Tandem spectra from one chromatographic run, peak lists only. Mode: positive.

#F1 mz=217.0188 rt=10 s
Low abundance, below 8%: [54.986; 59.061; 71.950; 83.047; 97.987; 114.912; 118.078; 155.061; 157.022; 173.075; 175.976; 200.131]
Less abundant, 8-33%: [157.009]
Abundant, above 33% of base peak: [98.971; 158.005]

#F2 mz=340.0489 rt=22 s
Low abundance, below 8%: [73.034; 90.062; 90.073; 105.093; 126.037; 180.945; 194.068; 196.065; 232.045; 232.054; 234.039; 285.049]
Less abundant, 8-33%: [71.038; 88.064; 177.044; 287.046]
Abundant, above 33% of base peak: [179.040; 181.037]

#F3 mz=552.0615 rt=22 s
Low abundance, below 8%: [390.866]
Less abundant, 8-33%: [112.893; 192.044; 227.849; 274.784; 286.771; 301.772; 301.885; 303.874; 338.044; 339.777; 371.106; 388.699; 399.830; 443.692]
Abundant, above 33% of base peak: [390.707; 392.700; 414.834]

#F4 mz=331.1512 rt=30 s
Low abundance, below 8%: [91.054; 92.059; 112.895; 136.939; 149.026; 150.027; 205.085; 233.044; 249.036; 249.074; 271.104; 271.130; 314.153]
Less abundant, 8-33%: [104.992; 232.993]
Abundant, above 33% of base peak: [270.947; 331.151]

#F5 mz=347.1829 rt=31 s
Low abundance, below 8%: [59.063; 112.897; 136.939; 138.940; 166.955; 249.022; 249.091; 258.970; 265.089; 286.947; 286.989; 286.999; 305.153; 312.215; 330.201]
Abundant, above 33% of base peak: [120.966; 287.076; 347.183]

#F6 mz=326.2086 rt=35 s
Low abundance, below 8%: [95.082; 179.107; 207.109; 208.165; 225.109; 230.126; 249.121; 273.132]
Less abundant, 8-33%: [88.076; 117.090; 291.183]
Abundant, above 33% of base peak: [326.209]

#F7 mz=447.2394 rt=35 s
Low abundance, below 8%: [60.066; 119.085; 120.052; 133.063; 135.079; 416.227; 416.244]
Less abundant, 8-33%: [59.064; 116.969; 120.085; 189.079; 253.079; 416.207; 429.214; 437.200]
Abundant, above 33% of base peak: [195.037; 430.200; 447.244]

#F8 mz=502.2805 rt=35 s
Low abundance, below 8%: [70.067; 135.081; 281.137; 397.205; 500.687]
Less abundant, 8-33%: [119.086; 415.210]
Abundant, above 33% of base peak: [88.077; 502.278]

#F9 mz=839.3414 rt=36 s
Less abundant, 8-33%: [425.134; 839.338]
Abundant, above 33% of base peak: [453.166]

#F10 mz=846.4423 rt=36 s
Low abundance, below 8%: [135.081; 295.118; 397.199; 413.886]
Less abundant, 8-33%: [119.086; 281.138; 846.438]
Abundant, above 33% of base peak: [415.209; 432.236]

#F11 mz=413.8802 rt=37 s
Low abundance, below 8%: [88.074; 223.050]
Less abundant, 8-33%: [100.126; 133.072; 372.364]
Abundant, above 33% of base peak: [100.114; 267.121; 397.049]

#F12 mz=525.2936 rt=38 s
Low abundance, below 8%: [111.064; 195.032]
Less abundant, 8-33%: [119.082; 515.341]
Abundant, above 33% of base peak: [111.092; 525.296]

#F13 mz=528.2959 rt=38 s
Low abundance, below 8%: [147.066; 177.122; 279.120; 327.197; 397.204; 441.203; 453.176; 454.166; 454.187; 511.338]
Less abundant, 8-33%: [114.093; 119.085; 135.079; 281.134; 453.161; 468.137]
Abundant, above 33% of base peak: [415.213; 528.295]

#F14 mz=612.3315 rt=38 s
Low abundance, below 8%: [116.967; 181.100; 196.037; 198.044; 198.163; 198.194; 281.140; 418.183; 454.174]
Less abundant, 8-33%: [91.054; 195.035; 197.039; 415.211; 453.171; 551.130]
Abundant, above 33% of base peak: [198.127; 552.135; 612.332]

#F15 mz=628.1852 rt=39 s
Low abundance, below 8%: [214.126; 214.139; 214.151; 422.997; 437.189; 454.164]
Less abundant, 8-33%: [555.092]
Abundant, above 33% of base peak: [611.153; 628.179]

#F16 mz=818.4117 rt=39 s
Low abundance, below 8%: [105.070; 135.080; 267.120; 277.114; 281.139; 397.196; 453.172; 454.171; 633.559; 633.578]
Less abundant, 8-33%: [119.086; 387.180; 404.205; 818.406]
Abundant, above 33% of base peak: [415.210; 432.236]

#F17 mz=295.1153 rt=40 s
Low abundance, below 8%: [97.031; 127.041; 134.977; 149.022; 149.065; 201.042; 219.135; 277.222]
Less abundant, 8-33%: [105.073; 196.039; 247.089; 277.229; 278.205; 295.111]
Abundant, above 33% of base peak: [116.966; 133.065; 195.036; 237.083]

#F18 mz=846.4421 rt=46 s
Low abundance, below 8%: [135.081; 281.139; 295.118; 397.200; 413.888]
Less abundant, 8-33%: [119.086; 846.441]
Abundant, above 33% of base peak: [415.211; 432.238]

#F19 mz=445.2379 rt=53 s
Low abundance, below 8%: [59.072; 107.087; 119.084; 119.088; 152.989; 159.080; 220.971; 220.985; 315.019; 325.172; 333.104; 341.020; 409.293; 428.136; 428.251]
Less abundant, 8-33%: [59.062; 195.034]
Abundant, above 33% of base peak: [445.245]

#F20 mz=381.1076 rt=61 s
Low abundance, below 8%: [59.067; 104.996; 112.928; 154.937; 172.944; 195.034; 214.990; 233.001; 239.006; 278.966; 299.158; 320.986; 321.024; 364.229; 364.269; 364.338]
Less abundant, 8-33%: [260.958]
Abundant, above 33% of base peak: [381.111]

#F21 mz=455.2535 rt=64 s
Low abundance, below 8%: [149.025; 263.127; 283.279; 438.358]
Abundant, above 33% of base peak: [59.062; 455.253]

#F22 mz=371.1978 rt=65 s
Low abundance, below 8%: [86.033; 116.969; 195.035; 239.119; 279.236; 280.111; 292.998; 329.017; 353.031; 353.261]
Less abundant, 8-33%: [268.261]
Abundant, above 33% of base peak: [59.062; 371.196]

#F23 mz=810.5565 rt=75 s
Low abundance, below 8%: [133.085; 177.110; 247.203; 263.128; 291.232; 335.258; 414.224; 616.166; 807.940]
Less abundant, 8-33%: [397.200; 793.527]
Abundant, above 33% of base peak: [810.554]

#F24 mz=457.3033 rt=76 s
Low abundance, below 8%: [60.064; 133.108; 161.134; 207.103; 232.976; 256.956; 314.985; 336.964; 337.215; 355.216; 370.975; 396.987; 398.208; 399.279; 440.289]
Less abundant, 8-33%: [399.249]
Abundant, above 33% of base peak: [59.063; 457.303]

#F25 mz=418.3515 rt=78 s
Low abundance, below 8%: [59.063; 88.077; 100.110; 119.090; 163.074; 301.163; 321.333; 365.352; 373.312; 383.331; 401.283; 401.335]
Less abundant, 8-33%: [355.293; 383.284; 401.259]
Abundant, above 33% of base peak: [418.351]

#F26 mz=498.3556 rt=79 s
Low abundance, below 8%: [119.090; 385.009; 397.288; 481.405]
Less abundant, 8-33%: [89.060; 100.111; 133.086; 177.111; 199.074; 309.290; 327.220; 344.941; 481.380]
Abundant, above 33% of base peak: [299.165; 327.200; 372.975; 399.252; 498.350]

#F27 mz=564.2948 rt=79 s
Low abundance, below 8%: [119.089; 135.075; 395.179; 547.196; 547.248]
Less abundant, 8-33%: [119.085; 133.079; 151.078; 195.034; 263.129; 547.299]
Abundant, above 33% of base peak: [133.064; 279.122; 413.197; 503.175; 547.268; 564.287]

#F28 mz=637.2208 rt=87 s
Low abundance, below 8%: [133.084; 178.115; 248.207; 291.226; 292.238; 293.241; 494.282; 517.334; 549.295; 574.256; 619.425; 620.438; 620.478; 635.143; 635.433]
Less abundant, 8-33%: [59.062]
Abundant, above 33% of base peak: [637.218]

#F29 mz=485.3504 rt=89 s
Low abundance, below 8%: [88.076; 89.059; 100.114; 119.083; 121.064; 133.079; 165.084; 177.114; 195.036; 267.163; 365.108; 392.740]
Less abundant, 8-33%: [291.226; 359.208; 398.191]
Abundant, above 33% of base peak: [425.149; 485.346]

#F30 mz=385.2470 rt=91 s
Low abundance, below 8%: [58.888; 166.110; 267.155; 267.167; 285.170; 285.182; 367.341]
Abundant, above 33% of base peak: [59.063; 385.245]

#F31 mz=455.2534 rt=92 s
Low abundance, below 8%: [89.055; 335.202; 397.302]
Less abundant, 8-33%: [57.069; 59.077; 149.025; 195.042; 283.177; 313.273; 314.294; 319.195; 321.224; 438.263]
Abundant, above 33% of base peak: [59.063; 314.274; 438.340; 455.256]

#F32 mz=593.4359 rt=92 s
Low abundance, below 8%: [89.060; 134.086; 135.090; 165.092; 179.125; 195.030; 247.199; 248.204; 292.236; 293.241; 448.252; 450.258; 496.383; 533.170; 548.258; 548.272]
Less abundant, 8-33%: [576.405]
Abundant, above 33% of base peak: [593.429]

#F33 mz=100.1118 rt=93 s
Low abundance, below 8%: [53.007; 53.041; 67.058]
Abundant, above 33% of base peak: [55.057; 83.087; 100.114]

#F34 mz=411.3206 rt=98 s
Low abundance, below 8%: [130.089; 195.030; 261.144; 280.166; 351.138]
Less abundant, 8-33%: [149.023; 150.026; 167.031; 232.984; 293.008; 351.231; 352.211; 394.235; 394.327]
Abundant, above 33% of base peak: [59.063; 217.016; 293.182; 411.317]

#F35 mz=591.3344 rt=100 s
Low abundance, below 8%: [59.062; 116.969; 133.086; 291.236; 292.233; 335.250; 336.262; 397.293; 427.006; 448.269; 471.234; 494.415; 533.338; 589.534]
Less abundant, 8-33%: [511.435; 574.402]
Abundant, above 33% of base peak: [195.036; 591.341]

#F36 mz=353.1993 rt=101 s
Low abundance, below 8%: [146.871; 148.888; 195.030; 250.987; 294.178; 312.157; 336.286; 353.204]
Less abundant, 8-33%: [232.982; 293.004; 311.190]
Abundant, above 33% of base peak: [293.178]

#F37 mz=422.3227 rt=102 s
Low abundance, below 8%: [67.054; 123.115; 133.115; 229.144; 257.167; 257.180; 271.188; 299.216; 299.229; 325.001; 371.272; 405.262; 405.315]
Less abundant, 8-33%: [195.034; 313.234; 327.256]
Abundant, above 33% of base peak: [363.249; 422.320]

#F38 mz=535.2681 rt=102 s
Low abundance, below 8%: [104.103; 104.117; 229.006; 389.156; 448.905; 476.207]
Less abundant, 8-33%: [195.035; 256.965; 414.955; 435.170; 475.210; 476.225]
Abundant, above 33% of base peak: [59.063]

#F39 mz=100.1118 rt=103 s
Low abundance, below 8%: [53.042]
Abundant, above 33% of base peak: [55.057; 83.087; 100.114]

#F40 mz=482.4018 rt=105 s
Low abundance, below 8%: [57.071; 69.076; 89.060; 95.085; 133.085; 177.114; 239.237; 282.274; 288.292; 340.241; 480.773]
Less abundant, 8-33%: [283.174; 339.286; 340.293; 465.376; 482.407]
Abundant, above 33% of base peak: [341.269; 341.293]

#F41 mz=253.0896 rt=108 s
Low abundance, below 8%: [88.938; 114.953; 134.978; 152.988; 211.032; 253.090]
Abundant, above 33% of base peak: [59.063; 116.968; 195.036]

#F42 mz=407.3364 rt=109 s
Low abundance, below 8%: [213.083; 298.080]
Less abundant, 8-33%: [89.058; 91.057; 133.087; 149.047; 177.117; 223.064; 224.060; 239.160; 282.052; 349.181; 349.223; 390.123]
Abundant, above 33% of base peak: [195.038; 239.146; 347.187; 390.302]

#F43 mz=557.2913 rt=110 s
Low abundance, below 8%: [89.060; 133.066; 171.048; 275.142; 342.303; 356.072; 372.225; 416.286; 421.198; 421.219; 519.311]
Less abundant, 8-33%: [116.970; 119.085; 133.087; 371.224; 540.411]
Abundant, above 33% of base peak: [195.036; 557.286]

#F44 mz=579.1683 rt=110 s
Low abundance, below 8%: [117.024; 119.086; 238.174; 271.204; 335.177; 339.276; 433.149; 457.218; 458.239]
Less abundant, 8-33%: [117.009; 279.115; 476.210]
Abundant, above 33% of base peak: [385.291; 458.201; 480.303; 519.253; 549.150; 579.167]

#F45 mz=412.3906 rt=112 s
Low abundance, below 8%: [55.059; 83.087; 146.876; 149.021; 150.036; 250.996; 324.323; 352.080; 352.104; 395.336]
Less abundant, 8-33%: [217.016; 218.023; 352.032]
Abundant, above 33% of base peak: [59.063; 100.112; 232.979; 293.003; 412.389]

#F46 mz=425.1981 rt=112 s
Low abundance, below 8%: [57.072; 90.066; 107.074; 177.110; 178.117; 195.125; 364.330; 365.180; 407.334; 407.345; 408.271]
Less abundant, 8-33%: [89.061; 133.086; 134.089]
Abundant, above 33% of base peak: [239.149; 240.152; 408.340; 425.197]

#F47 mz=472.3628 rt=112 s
Low abundance, below 8%: [57.083; 89.058; 116.969; 121.077; 133.091; 177.106; 261.222; 271.156; 429.240; 455.387]
Less abundant, 8-33%: [121.065; 165.093; 209.118; 305.246]
Abundant, above 33% of base peak: [195.036; 315.180; 455.336; 472.362]

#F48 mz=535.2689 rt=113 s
Low abundance, below 8%: [59.070; 104.112; 116.967; 119.089; 184.087; 256.960; 363.209; 435.163; 477.172]
Less abundant, 8-33%: [59.062; 195.032; 518.265]
Abundant, above 33% of base peak: [341.264; 535.266]

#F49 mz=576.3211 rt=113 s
Low abundance, below 8%: [120.090; 271.148; 379.114; 422.206; 432.951; 477.192; 516.134; 516.162]
Less abundant, 8-33%: [100.114; 119.086; 183.043; 229.004; 515.164; 559.311]
Abundant, above 33% of base peak: [435.170; 477.218; 559.291; 576.319]

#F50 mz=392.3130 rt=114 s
Low abundance, below 8%: [81.018; 150.027; 167.041; 195.036; 195.126; 198.048; 207.166; 236.168; 262.178; 333.269; 357.300; 375.307]
Less abundant, 8-33%: [113.060; 149.021; 271.936; 374.301]
Abundant, above 33% of base peak: [276.192; 392.312]

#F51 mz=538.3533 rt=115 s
Low abundance, below 8%: [133.088; 161.130; 232.983; 283.047; 479.193; 505.105]
Less abundant, 8-33%: [327.198; 344.197; 476.193; 480.312; 480.340; 521.189]
Abundant, above 33% of base peak: [100.113; 263.125; 305.174; 439.245; 478.184; 538.347]

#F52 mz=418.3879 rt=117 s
Low abundance, below 8%: [69.075; 83.090; 111.080; 123.117; 135.116; 141.127; 147.118; 149.130; 175.151; 273.249; 281.279; 291.271; 327.293]
Less abundant, 8-33%: [100.112; 309.278; 401.328; 418.387]
Abundant, above 33% of base peak: [383.315]

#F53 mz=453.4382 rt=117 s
Low abundance, below 8%: [59.063; 85.030; 133.086; 134.090; 149.025; 161.131; 239.153; 259.076; 318.209; 319.295; 436.372]
Less abundant, 8-33%: [83.084; 240.146; 259.060]
Abundant, above 33% of base peak: [100.114; 336.326; 453.433]

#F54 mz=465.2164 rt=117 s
Low abundance, below 8%: [119.085; 167.061; 195.035; 220.142; 299.117; 331.170; 339.013; 345.208]
Less abundant, 8-33%: [197.070; 220.126; 223.147; 225.069; 281.111; 299.125; 313.132]
Abundant, above 33% of base peak: [235.147; 237.160; 331.147]

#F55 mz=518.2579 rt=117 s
Low abundance, below 8%: [100.113; 104.106; 119.086; 133.086; 136.930; 192.957; 195.034; 313.271; 319.182; 321.201; 376.316]
Less abundant, 8-33%: [475.221]
Abundant, above 33% of base peak: [457.200; 459.245; 518.259]

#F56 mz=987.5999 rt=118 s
Low abundance, below 8%: [419.249; 427.014; 480.360; 513.226; 707.222; 793.173; 793.435; 837.439; 927.422]
Less abundant, 8-33%: [339.290; 367.287; 462.295; 508.305; 707.246]
Abundant, above 33% of base peak: [480.309; 987.603]

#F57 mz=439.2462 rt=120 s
Low abundance, below 8%: [119.083; 135.080; 207.101; 256.969; 263.126; 263.146; 284.297; 337.204; 364.262; 379.239; 422.357]
Less abundant, 8-33%: [161.135; 266.284; 285.297; 379.217; 421.291]
Abundant, above 33% of base peak: [267.285; 319.194]

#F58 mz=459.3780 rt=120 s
Low abundance, below 8%: [265.140; 265.183; 316.194; 319.198; 338.963; 371.169; 371.187; 372.297; 399.261]
Abundant, above 33% of base peak: [59.063; 459.380]

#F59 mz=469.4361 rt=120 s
Low abundance, below 8%: [55.056; 59.064; 83.090; 89.063; 90.069; 116.968; 133.086; 283.187; 328.298; 336.321; 352.329; 452.376]
Less abundant, 8-33%: [284.174]
Abundant, above 33% of base peak: [100.112; 195.036; 469.436]

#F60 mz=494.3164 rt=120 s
Low abundance, below 8%: [59.061; 134.977; 283.181; 308.120; 339.294; 450.351; 477.302]
Less abundant, 8-33%: [116.967; 282.274; 494.324]
Abundant, above 33% of base peak: [195.036]

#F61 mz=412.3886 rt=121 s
Low abundance, below 8%: [83.085; 148.886; 157.157; 217.017; 218.022; 228.197; 311.007; 324.333; 325.296; 336.326; 352.040; 352.325; 354.337]
Less abundant, 8-33%: [100.113; 232.987; 293.005]
Abundant, above 33% of base peak: [59.062; 412.388]

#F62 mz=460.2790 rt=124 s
Low abundance, below 8%: [59.063; 73.029; 119.087; 133.082; 135.084; 195.004; 282.292; 391.172; 399.225; 399.237; 417.273; 443.322]
Less abundant, 8-33%: [176.991]
Abundant, above 33% of base peak: [417.238; 460.276]

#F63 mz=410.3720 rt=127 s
Low abundance, below 8%: [57.072; 69.073; 71.086; 89.060; 113.134; 115.075; 167.031; 168.171; 169.183; 261.148; 279.159; 375.253; 393.225]
Less abundant, 8-33%: [149.024]
Abundant, above 33% of base peak: [59.062; 410.375]

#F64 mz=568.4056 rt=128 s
Low abundance, below 8%: [59.063; 104.108; 327.288; 374.299; 492.344]
Less abundant, 8-33%: [184.073; 568.410]
Abundant, above 33% of base peak: [510.354]

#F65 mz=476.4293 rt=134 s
Low abundance, below 8%: [195.039; 292.293; 297.182; 313.200; 374.241; 416.231; 416.280; 420.237; 459.266; 459.275]
Less abundant, 8-33%: [100.113; 314.211; 355.214; 416.254]
Abundant, above 33% of base peak: [295.193; 296.197; 356.219; 476.428]

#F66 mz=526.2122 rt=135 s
Low abundance, below 8%: [133.086; 159.082; 215.144; 223.051; 271.212; 279.115; 321.029; 327.199; 335.178; 397.057; 507.585; 509.407; 526.210]
Less abundant, 8-33%: [453.121]
Abundant, above 33% of base peak: [509.184]

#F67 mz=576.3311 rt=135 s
Low abundance, below 8%: [117.070; 133.064; 135.079; 199.110; 235.144; 237.166; 243.105; 261.113; 277.108; 279.124; 307.116; 411.183; 516.194]
Less abundant, 8-33%: [263.126; 397.198]
Abundant, above 33% of base peak: [119.086; 531.273; 576.331]

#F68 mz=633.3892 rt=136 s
Low abundance, below 8%: [100.113; 101.118; 119.085; 195.035; 309.132; 377.196; 400.211; 453.180; 532.279; 548.291; 573.248; 574.439; 591.412; 591.432]
Less abundant, 8-33%: [533.285; 534.283]
Abundant, above 33% of base peak: [573.415; 633.387]

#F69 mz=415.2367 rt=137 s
Low abundance, below 8%: [98.977; 119.084; 296.197; 303.087; 331.224]
Less abundant, 8-33%: [313.207; 355.218]
Abundant, above 33% of base peak: [295.195]

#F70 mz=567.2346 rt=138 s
Low abundance, below 8%: [59.080; 116.968; 217.026; 405.203; 507.209; 509.281; 509.384]
Less abundant, 8-33%: [59.062; 553.265]
Abundant, above 33% of base peak: [567.236]

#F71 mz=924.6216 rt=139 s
Low abundance, below 8%: [177.109; 217.019; 393.134; 411.048; 412.049; 531.282; 591.332; 668.277; 668.505; 802.467; 802.513; 864.455; 924.616]
Less abundant, 8-33%: [195.123]
Abundant, above 33% of base peak: [377.325; 394.351]

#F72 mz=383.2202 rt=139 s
Low abundance, below 8%: [117.074; 135.021; 207.099; 323.183; 325.280; 327.149; 353.185]
Less abundant, 8-33%: [83.051; 133.062; 147.084; 147.116; 195.040; 211.056; 215.084; 301.215; 323.277; 327.136]
Abundant, above 33% of base peak: [119.085]

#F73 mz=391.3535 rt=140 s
Low abundance, below 8%: [57.072; 172.127; 207.108; 271.942; 277.166; 279.164; 331.048; 356.259; 373.061]
Less abundant, 8-33%: [116.966; 167.034; 195.038; 196.044; 197.038; 356.287]
Abundant, above 33% of base peak: [59.062; 149.023; 391.352]

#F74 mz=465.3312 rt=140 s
Low abundance, below 8%: [142.028; 155.012; 195.036; 198.054; 345.207; 390.278; 463.823]
Less abundant, 8-33%: [292.302; 310.317; 391.282]
Abundant, above 33% of base peak: [293.305; 311.315; 447.306]

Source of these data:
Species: Mus musculus
Material: sciatic nerve
Strain: BL6 (C57BL/6J)
Treatment: control diet
Time: 36 weeks of age
Genotype: db/+ heterozygote
Method: QTOF positive mode
Project: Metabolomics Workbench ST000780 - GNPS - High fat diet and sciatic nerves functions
